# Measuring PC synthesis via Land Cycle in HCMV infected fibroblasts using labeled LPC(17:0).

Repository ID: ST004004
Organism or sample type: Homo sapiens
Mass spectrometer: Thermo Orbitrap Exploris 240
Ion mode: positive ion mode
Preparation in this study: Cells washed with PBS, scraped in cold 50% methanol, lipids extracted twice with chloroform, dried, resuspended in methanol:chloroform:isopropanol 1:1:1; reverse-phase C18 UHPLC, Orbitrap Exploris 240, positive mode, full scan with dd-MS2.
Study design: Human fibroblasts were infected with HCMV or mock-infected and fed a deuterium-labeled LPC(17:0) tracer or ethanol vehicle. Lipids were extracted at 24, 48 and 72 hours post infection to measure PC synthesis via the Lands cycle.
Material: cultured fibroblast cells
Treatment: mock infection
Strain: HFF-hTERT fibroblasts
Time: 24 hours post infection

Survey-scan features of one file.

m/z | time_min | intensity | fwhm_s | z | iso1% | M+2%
898.6879 | 8.63 | 1.4e5 | 3 | - | - | -
742.6917 | 8.63 | 1.4e5 | 9 | - | - | -
821.6684 | 8.63 | 1.2e5 | 9 | - | - | -
663.5530 | 8.63 | 1.1e5 | 8 | - | - | -
920.6709 | 8.63 | 1.1e5 | 5 | 1 | 45 | -
653.6554 | 8.63 | 1.1e5 | 6 | - | - | -
848.7323 | 8.63 | 8.6e4 | 13 | - | - | -
409.1622 | 8.63 | 7.8e4 | 20 | - | - | -
517.4467 | 8.63 | 7.4e4 | 20 | - | - | -
680.6184 | 8.63 | 7.1e4 | 4 | - | - | -
659.5009 | 8.63 | 6.7e4 | 7 | - | - | -
489.4153 | 8.64 | 5.9e4 | 12 | - | - | -
603.5345 | 8.65 | 7.1e5 | 6 | 1 | 33 | -
680.7022 | 8.65 | 5.3e5 | 4 | 1 | 39 | -
656.5950 | 8.65 | 5.2e5 | 5 | 1 | 49 | 20
615.5796 | 8.65 | 2.7e5 | 4 | 1 | 30 | -
854.6621 | 8.65 | 2.2e5 | 16 | 1 | 59 | -
735.7333 | 8.65 | 2.1e5 | 3 | 1 | 55 | -
829.7055 | 8.65 | 2.0e5 | 12 | - | - | -
652.6712 | 8.65 | 1.3e5 | 3 | - | - | -
760.6217 | 8.65 | 7.8e4 | 8 | - | - | -
714.5886 | 8.65 | 7.6e4 | 6 | - | - | -
600.5559 | 8.65 | 7.4e4 | 4 | - | - | -
667.5268 | 8.67 | 3.7e5 | 4 | 1 | 46 | -
838.7115 | 8.67 | 2.9e5 | 5 | 1 | 71 | -
860.6936 | 8.67 | 2.9e5 | 4 | 1 | 57 | -
790.6544 | 8.67 | 2.3e5 | 16 | 1 | 64 | -
605.5113 | 8.67 | 1.7e5 | 7 | - | - | -
645.5448 | 8.67 | 1.2e5 | 3 | - | - | -
930.6541 | 8.67 | 1.2e5 | 4 | - | - | -
310.3103 | 8.67 | 8.8e4 | 3 | - | - | -
708.6496 | 8.67 | 8.3e4 | 6 | - | - | -
516.3319 | 8.67 | 6.0e4 | 12 | - | - | -
662.5716 | 8.68 | 6.5e5 | 4 | 1 | 49 | -
824.6521 | 8.68 | 5.5e5 | 32 | 1 | 53 | -
739.6918 | 8.68 | 4.9e5 | 4 | 1 | 51 | 13
750.5426 | 8.68 | 2.9e5 | 6 | 1 | 59 | -
746.6651 | 8.68 | 2.8e5 | 4 | 1 | 51 | -
565.5189 | 8.68 | 2.7e5 | 4 | 1 | 36 | -
660.5535 | 8.68 | 2.4e5 | 4 | 1 | 53 | -
655.5982 | 8.68 | 2.0e5 | 4 | - | - | -
684.6495 | 8.68 | 1.8e5 | 6 | 1 | 43 | -
382.3316 | 8.68 | 1.7e5 | 4 | - | - | -
354.3001 | 8.68 | 1.3e5 | 4 | - | - | -
283.2631 | 8.68 | 7.8e4 | 3 | - | - | -
507.3655 | 8.68 | 6.6e4 | 25 | - | - | -
225.1961 | 8.68 | 6.4e4 | 10 | - | - | -
845.6712 | 8.69 | 8.0e4 | 11 | - | - | -
808.6653 | 8.71 | 2.8e5 | 6 | 1 | 62 | -
892.7587 | 8.71 | 1.2e5 | 7 | 1 | 55 | -
806.6029 | 8.71 | 1.2e5 | 8 | 1 | 48 | -
924.7037 | 8.71 | 1.1e5 | 9 | 1 | 68 | -
946.6860 | 8.71 | 8.8e4 | 4 | - | - | -
916.6773 | 8.71 | 8.7e4 | 32 | - | - | -
884.7537 | 8.71 | 8.5e4 | 3 | - | - | -
892.6179 | 8.71 | 7.3e4 | 3 | - | - | -
654.6179 | 8.71 | 6.0e4 | 5 | - | - | -
784.6208 | 8.72 | 2.5e5 | 8 | 1 | 54 | 19
846.6803 | 8.72 | 1.8e5 | 7 | 1 | 46 | -
548.5038 | 8.72 | 1.2e5 | 4 | - | - | -
665.5691 | 8.72 | 5.9e4 | 7 | - | - | -
1002.7804 | 8.74 | 1.1e5 | 3 | - | - | -
632.5973 | 8.74 | 7.5e4 | 3 | - | - | -
706.6128 | 8.75 | 3.6e5 | 5 | 1 | 53 | -
688.5871 | 8.75 | 1.3e5 | 4 | - | - | -
689.5876 | 8.75 | 1.1e5 | 4 | - | - | -
874.7481 | 8.75 | 9.1e4 | 18 | 1 | 67 | -
626.5718 | 8.75 | 7.7e4 | 4 | - | - | -
748.5273 | 8.75 | 7.2e4 | 5 | - | - | -
693.5422 | 8.75 | 7.0e4 | 3 | - | - | -
790.7056 | 8.75 | 6.7e4 | 3 | - | - | -
812.6524 | 8.75 | 6.2e4 | 9 | - | - | -
814.7109 | 8.76 | 2.3e5 | 4 | - | - | -
836.6937 | 8.76 | 2.3e5 | 4 | - | - | -
801.6562 | 8.76 | 1.1e5 | 29 | - | - | -
451.3612 | 8.76 | 5.6e4 | 11 | - | - | -
642.6180 | 8.78 | 1.3e5 | 4 | - | - | -
660.6286 | 8.78 | 1.2e5 | 4 | - | - | -
828.6711 | 8.78 | 9.6e4 | 4 | - | - | -
802.6314 | 8.79 | 6.2e5 | 7 | 1 | 58 | 13
824.6134 | 8.79 | 2.2e5 | 7 | 1 | 53 | -
874.6516 | 8.79 | 1.4e5 | 23 | - | - | -
918.6537 | 8.79 | 7.8e4 | 4 | - | - | -
846.5947 | 8.79 | 7.6e4 | 7 | - | - | -
569.3665 | 8.79 | 6.6e4 | 16 | - | - | -
721.5947 | 8.80 | 6.0e5 | 4 | 1 | 40 | -
892.6778 | 8.80 | 3.4e5 | 20 | - | - | -
681.6022 | 8.80 | 3.0e5 | 4 | 1 | 38 | -
800.7329 | 8.80 | 2.0e5 | 3 | - | - | -
895.6391 | 8.80 | 1.4e5 | 10 | 1 | 48 | -
725.5304 | 8.80 | 7.7e4 | 5 | - | - | -
741.6427 | 8.80 | 5.8e4 | 11 | - | - | -
723.7333 | 8.82 | 6.3e5 | 4 | 1 | 56 | -
716.6395 | 8.82 | 3.2e5 | 4 | 1 | 57 | -
664.6237 | 8.82 | 2.5e5 | 4 | 1 | 44 | -
749.7290 | 8.82 | 2.3e5 | 3 | 1 | 46 | -
648.6095 | 8.82 | 2.1e5 | 3 | - | - | -
586.5919 | 8.82 | 1.4e5 | 3 | - | - | -
660.5688 | 8.82 | 1.2e5 | 3 | - | - | -
923.6618 | 8.82 | 9.6e4 | 13 | - | - | -
899.6513 | 8.82 | 9.3e4 | 16 | 1 | 71 | -
834.6360 | 8.82 | 9.2e4 | 10 | - | - | -
831.6662 | 8.82 | 8.7e4 | 16 | - | - | -
880.6774 | 8.82 | 6.8e4 | 8 | - | - | -
818.7084 | 8.83 | 4.2e5 | 13 | - | - | -
850.6673 | 8.83 | 2.3e5 | 18 | 1 | 61 | -
838.1821 | 8.83 | 9.9e4 | 4 | - | - | -
848.6939 | 8.83 | 9.6e4 | 4 | - | - | -
828.6468 | 8.85 | 7.0e5 | 6 | 1 | 55 | -
724.6444 | 8.85 | 4.6e5 | 5 | 1 | 51 | -
905.6679 | 8.85 | 3.6e5 | 12 | 1 | 58 | -
625.5398 | 8.85 | 2.9e5 | 6 | 1 | 43 | -
1272.0551 | 8.85 | 2.7e5 | 3 | 1 | 95 | -
850.6284 | 8.85 | 2.6e5 | 7 | 1 | 47 | -
715.5089 | 8.85 | 2.6e5 | 5 | 1 | 37 | -
863.6961 | 8.85 | 2.4e5 | 14 | 1 | 54 | -
732.6282 | 8.85 | 2.0e5 | 3 | - | - | -
973.6556 | 8.85 | 1.3e5 | 13 | 1 | 51 | -
669.5425 | 8.85 | 1.3e5 | 6 | - | - | -
732.4988 | 8.85 | 1.2e5 | 4 | - | - | -
826.7120 | 8.85 | 1.1e5 | 6 | - | - | -
698.5925 | 8.85 | 1.1e5 | 4 | - | - | -
872.6098 | 8.85 | 1.1e5 | 5 | - | - | -
536.1653 | 8.85 | 9.1e4 | 29 | - | - | -
705.4801 | 8.85 | 8.1e4 | 4 | - | - | -
798.6809 | 8.85 | 6.8e4 | 15 | - | - | -
868.6778 | 8.86 | 6.6e5 | 16 | 1 | 65 | 19
669.5769 | 8.86 | 3.7e5 | 5 | - | - | -
893.6810 | 8.86 | 1.8e5 | 16 | - | - | -
922.6583 | 8.86 | 1.6e5 | 13 | - | - | -
625.2363 | 8.86 | 6.5e4 | 23 | - | - | -
967.6383 | 8.86 | 6.1e4 | 7 | - | - | -
612.6076 | 8.87 | 5.8e5 | 4 | 1 | 55 | -
696.6058 | 8.87 | 5.4e5 | 4 | 1 | 50 | -
686.5840 | 8.87 | 4.9e5 | 4 | 1 | 50 | -
1295.1442 | 8.87 | 4.0e5 | 3 | - | - | -
774.7483 | 8.87 | 3.2e5 | 3 | - | - | -
638.6079 | 8.87 | 3.1e5 | 4 | - | - | -
673.6292 | 8.87 | 2.7e5 | 4 | - | - | -
707.7016 | 8.87 | 2.6e5 | 5 | - | - | -
761.7289 | 8.87 | 2.2e5 | 4 | - | - | -
692.6658 | 8.87 | 2.0e5 | 5 | - | - | -
714.6168 | 8.87 | 1.8e5 | 4 | - | - | -
695.6104 | 8.87 | 1.7e5 | 3 | - | - | -
693.6690 | 8.87 | 1.6e5 | 3 | - | - | -
692.6349 | 8.87 | 1.5e5 | 7 | - | - | -
747.7331 | 8.87 | 1.3e5 | 6 | 1 | 62 | -
1297.1505 | 8.87 | 1.3e5 | 2 | - | - | -
810.6363 | 8.87 | 1.3e5 | 11 | - | - | -
740.6394 | 8.87 | 1.3e5 | 16 | - | - | -
733.6980 | 8.87 | 1.3e5 | 3 | - | - | -
738.5974 | 8.87 | 1.2e5 | 4 | 1 | 63 | -
721.7174 | 8.87 | 1.0e5 | 3 | - | - | -
712.5808 | 8.87 | 9.7e4 | 3 | - | - | -
819.7117 | 8.87 | 9.5e4 | 7 | - | - | -
875.6551 | 8.87 | 7.5e4 | 29 | - | - | -
835.5256 | 8.87 | 7.3e4 | 30 | - | - | -
907.2581 | 8.87 | 7.0e4 | 13 | - | - | -
908.7897 | 8.87 | 6.8e4 | 16 | - | - | -
299.0616 | 8.87 | 6.2e4 | 20 | - | - | -
399.3379 | 8.87 | 6.1e4 | 7 | - | - | -
209.2012 | 8.87 | 6.0e4 | 8 | - | - | -
552.5713 | 8.89 | 4.7e5 | 4 | 1 | 33 | -
826.6681 | 8.89 | 2.6e5 | 20 | - | - | -
702.5426 | 8.89 | 1.9e5 | 7 | 1 | 41 | -
640.6235 | 8.89 | 1.6e5 | 19 | 1 | 48 | -
793.7552 | 8.89 | 1.4e5 | 4 | - | - | -
830.6629 | 8.89 | 1.1e5 | 15 | - | - | -
918.6934 | 8.89 | 1.1e5 | 18 | 1 | 84 | -
661.6166 | 8.89 | 1.0e5 | 19 | - | - | -
799.6840 | 8.89 | 6.2e4 | 7 | - | - | -
490.3891 | 8.89 | 6.0e4 | 19 | - | - | -
1267.1488 | 8.90 | 4.4e5 | 5 | 1 | 92 | 46
597.5449 | 8.90 | 2.7e5 | 4 | 1 | 39 | -
1244.0598 | 8.90 | 2.5e5 | 3 | - | - | -
509.4564 | 8.90 | 2.4e5 | 5 | - | - | -
671.6373 | 8.90 | 1.6e5 | 4 | - | - | -
663.5334 | 8.90 | 1.5e5 | 4 | - | - | -
313.2736 | 8.91 | 6.1e5 | 6 | 1 | 27 | -
687.5138 | 8.91 | 3.7e5 | 5 | 1 | 48 | -
742.6713 | 8.91 | 3.1e5 | 5 | 1 | 51 | -
696.6493 | 8.91 | 2.4e5 | 5 | 1 | 55 | -
641.5819 | 8.91 | 2.2e5 | 4 | - | - | -
658.5778 | 8.91 | 2.1e5 | 4 | - | - | -
1009.8028 | 8.91 | 1.8e5 | 3 | 1 | 56 | -
704.5039 | 8.91 | 1.7e5 | 3 | - | - | -
756.6867 | 8.91 | 1.3e5 | 3 | - | - | -
628.5869 | 8.91 | 1.2e5 | 4 | - | - | -
685.5155 | 8.91 | 1.0e5 | 6 | - | - | -
681.4968 | 8.91 | 1.0e5 | 3 | - | - | -
784.6653 | 8.93 | 1.7e5 | 6 | 1 | 44 | -
827.6715 | 8.93 | 1.6e5 | 21 | - | - | -
850.7481 | 8.93 | 9.1e4 | 15 | 1 | 71 | -
890.6601 | 8.93 | 6.2e4 | 7 | - | - | -
730.6129 | 8.93 | 5.9e4 | 3 | - | - | -
766.6548 | 8.94 | 2.3e5 | 12 | 1 | 51 | -
793.6739 | 8.94 | 1.5e5 | 16 | - | - | -
856.6780 | 8.94 | 1.3e5 | 14 | - | - | -
857.6814 | 8.94 | 1.2e5 | 12 | - | - | -
824.6968 | 8.94 | 1.1e5 | 14 | - | - | -
